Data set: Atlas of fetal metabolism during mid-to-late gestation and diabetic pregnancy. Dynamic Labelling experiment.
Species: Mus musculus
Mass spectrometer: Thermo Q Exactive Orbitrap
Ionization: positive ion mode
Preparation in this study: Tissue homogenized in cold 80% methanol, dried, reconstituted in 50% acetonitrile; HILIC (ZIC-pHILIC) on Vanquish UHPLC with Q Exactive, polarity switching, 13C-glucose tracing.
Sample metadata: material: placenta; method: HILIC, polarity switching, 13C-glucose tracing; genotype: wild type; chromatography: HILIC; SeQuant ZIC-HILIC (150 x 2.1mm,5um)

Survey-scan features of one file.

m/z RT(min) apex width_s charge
476.7171 16.19 1.8e4 24 -
520.7066 16.19 1.7e4 14 -
482.7513 16.19 1.6e4 17 -
620.6619 16.19 1.1e4 14 -
560.6605 16.19 9.8e3 24 -
544.7512 16.19 8.5e3 24 -
682.6621 16.19 8.4e3 24 -
782.6177 16.19 8.0e3 24 -
622.6607 16.19 7.0e3 24 -
616.6261 16.19 4.2e3 24 -
102.1280 16.19 3.8e3 199 -
322.8313 16.25 7.6e4 13 -
200.8936 16.25 5.2e4 17 -
404.7769 16.25 3.8e4 13 -
284.8369 16.25 2.5e4 17 -
261.1588 16.25 3.1e3 65 -
266.8651 16.30 1.2e5 13 -
95.0607 16.30 1.1e5 24 -
306.8574 16.30 8.0e4 17 -
388.8028 16.30 4.2e4 13 -
428.7952 16.30 2.1e4 13 -
268.8631 16.30 1.5e4 13 -
156.9452 16.30 8.1e3 20 -
267.9988 16.30 4.8e3 31 -
184.9197 16.36 5.6e4 20 -
372.8290 16.36 4.1e4 13 -
412.8212 16.36 2.7e4 13 -
478.7930 16.36 2.3e4 10 -
584.7565 16.36 1.1e4 17 -
196.9379 16.36 1.1e4 27 -
518.7855 16.36 1.0e4 14 -
312.8991 16.36 9.1e3 41 -
252.8893 16.36 8.3e3 24 -
456.8107 16.36 7.3e3 14 -
119.0856 16.36 7.0e3 92 -
292.8816 16.36 6.9e3 24 -
202.8856 16.36 6.8e3 48 -
224.9119 16.36 6.6e3 24 -
312.0245 16.36 5.3e3 17 -
302.9015 16.36 4.5e3 27 -
186.9178 16.36 4.5e3 14 -
290.8835 16.41 1.0e5 27 -
356.8550 16.41 5.3e4 27 -
396.8476 16.41 3.2e4 20 -
462.8190 16.41 2.1e4 27 -
502.8116 16.41 1.0e4 27 -
334.8733 16.41 9.2e3 24 -
440.8372 16.41 7.5e3 34 -
418.8553 16.41 7.2e3 24 -
180.9038 16.41 7.0e3 27 -
242.8780 16.41 6.2e3 72 -
182.9486 16.41 5.3e3 65 -
524.8190 16.41 4.8e3 17 -
546.8006 16.41 4.5e3 24 -
268.9016 16.41 4.0e3 20 -
376.8368 16.41 4.0e3 82 -
90.0554 16.41 3.9e3 254 -
153.0657 16.41 3.6e3 48 -
229.1990 16.41 3.6e3 95 -
404.8246 16.41 3.6e3 14 -
373.9625 16.41 3.4e3 14 -
291.1695 16.41 3.2e3 48 -
282.8882 16.41 2.9e3 20 -
568.7828 16.47 1.1e4 34 -
592.8004 16.47 5.4e3 44 -
252.9278 16.47 4.7e3 41 -
110.0967 16.47 3.4e3 58 -
225.1230 16.47 2.9e3 20 -
121.0189 16.47 2.6e3 27 -
446.8453 16.53 2.6e4 51 -
195.1379 16.53 4.4e3 82 -
132.1018 16.53 4.2e3 82 -
594.7728 16.53 3.8e3 38 -
486.8633 16.53 3.3e3 28 -
340.8812 16.58 7.4e4 51 -
226.9040 16.58 1.4e4 92 -
486.8378 16.58 1.3e4 38 -
208.9387 16.58 1.1e4 65 -
424.8630 16.58 9.4e3 62 -
286.9276 16.58 7.2e3 44 -
128.9484 16.58 6.3e3 51 -
314.9021 16.58 5.8e3 44 -
508.8447 16.58 4.6e3 27 -
272.9145 16.58 4.5e3 51 -
296.9176 16.58 3.9e3 55 -
592.8267 16.58 3.4e3 14 -
528.8013 16.58 3.4e3 51 -
200.9384 16.58 3.1e3 34 -
507.9783 16.58 3.1e3 34 -
588.7662 16.58 2.8e3 24 -
186.2215 16.58 2.6e3 34 -
88.0761 16.64 9.8e4 24 -
168.9458 16.64 8.4e4 105 -
109.1014 16.64 4.9e4 24 -
380.8735 16.64 3.8e4 55 -
213.0939 16.64 2.0e4 125 -
186.9117 16.64 1.7e4 115 -
318.8994 16.64 1.2e4 58 -
552.8092 16.64 1.2e4 44 -
357.9887 16.64 1.0e4 88 -
317.9963 16.64 9.6e3 115 -
402.0147 16.64 6.7e3 82 -
488.8090 16.64 5.9e3 135 -
530.8266 16.64 5.6e3 38 -
332.8679 16.64 5.1e3 92 -
570.8451 16.64 4.2e3 14 -
156.1382 16.64 3.6e3 75 -
578.7987 16.64 3.0e3 24 -
137.0708 16.64 3.0e3 21 -
180.9638 16.70 2.5e4 171 -
252.0246 16.70 1.8e4 168 -
362.0223 16.70 1.0e4 115 -
422.8378 16.70 7.9e3 158 -
128.9585 16.70 6.8e3 82 -
423.9601 16.70 5.9e3 62 -
550.8098 16.70 5.6e3 115 -
162.9532 16.70 4.8e3 201 -
566.7853 16.70 4.2e3 98 -
482.8016 16.70 4.0e3 48 -
97.0400 16.70 3.8e3 85 -
152.0704 16.70 3.6e3 132 -
151.0864 16.70 3.2e3 31 -
279.1006 16.70 3.0e3 75 -
402.8815 16.76 9.9e3 55 -
322.8785 16.76 9.7e3 168 -
284.9198 16.76 5.7e3 224 -
136.0868 16.76 4.2e3 135 -
484.8379 16.76 3.6e3 105 -
138.0912 16.76 3.6e3 34 -
153.1020 16.76 3.4e3 61 -
124.0969 16.76 2.9e3 28 -
296.0509 16.81 1.6e4 171 -
266.9141 16.81 1.3e4 168 -
212.1269 16.81 4.7e3 75 -
177.1273 16.81 4.1e3 173 -
118.0686 16.81 3.6e3 68 -
326.8806 16.81 3.5e3 51 -
288.8960 16.81 3.4e3 65 -
202.9335 16.87 9.2e3 155 -
266.8963 16.87 7.0e3 75 -
466.8272 16.87 7.0e3 158 -
572.7913 16.87 5.2e3 88 -
467.9860 16.87 4.1e3 61 -
265.9179 16.87 3.8e3 95 -
227.1389 16.87 3.1e3 31 -
242.9068 16.93 3.9e3 158 -
96.0892 16.93 3.4e3 75 -
139.1228 16.93 3.3e3 34 -
244.1902 16.93 2.8e3 31 -
128.0818 16.99 6.8e3 707 -
388.8506 16.99 6.7e3 88 -
382.8446 16.99 5.9e3 208 -
89.0714 16.99 4.3e3 68 -
193.1584 16.99 4.2e3 178 -
166.0861 16.99 4.2e3 307 -
203.1067 16.99 3.8e3 161 -
92.0710 16.99 2.9e3 41 -
181.9385 17.04 9.3e3 37 -
366.8689 17.04 7.1e3 164 -
81.0259 17.04 3.6e3 61 -
332.1846 17.04 3.2e3 41 -
88.0761 17.10 1.0e5 21 -
262.9121 17.10 4.7e3 148 -
317.1909 17.10 3.7e3 101 -
131.1624 17.10 3.0e3 27 -
119.0856 17.15 7.3e3 61 -
344.8876 17.15 5.4e3 237 -
528.8276 17.15 4.3e3 144 -
206.9430 17.15 4.3e3 151 -
129.0910 17.15 4.0e3 139 -
168.1382 17.15 3.8e3 132 -
280.8635 17.15 3.7e3 37 -
212.0751 17.21 5.5e3 24 -
277.1791 17.21 3.8e3 89 -
278.2017 17.21 3.4e3 55 -
164.9299 17.27 2.3e4 152 -
79.0241 17.27 9.0e3 54 -
292.8755 17.27 4.2e3 58 -
439.8397 17.27 4.1e3 41 -
263.0821 17.27 3.6e3 72 -
159.0763 17.27 3.3e3 27 -
262.1431 17.27 3.2e3 72 -
418.8924 17.27 3.1e3 41 -
88.0762 17.32 9.8e4 17 -
135.0763 17.32 3.9e3 194 -
200.1643 17.32 3.7e3 81 -
340.9150 17.32 3.3e3 74 -
152.1068 17.32 2.7e3 31 -
215.0765 17.38 6.7e3 217 -
87.0557 17.38 3.0e3 61 -
197.1280 17.38 2.7e3 51 -
138.0912 17.38 2.5e3 34 -
316.1875 17.44 1.5e4 221 -
133.1011 17.44 4.2e3 124 -
137.0248 17.44 3.6e3 68 -
155.1177 17.44 3.0e3 44 -
440.8738 17.44 2.9e3 61 -
200.9384 17.44 2.7e3 24 -
142.9480 17.49 1.2e4 224 -
140.9589 17.49 5.4e3 247 -
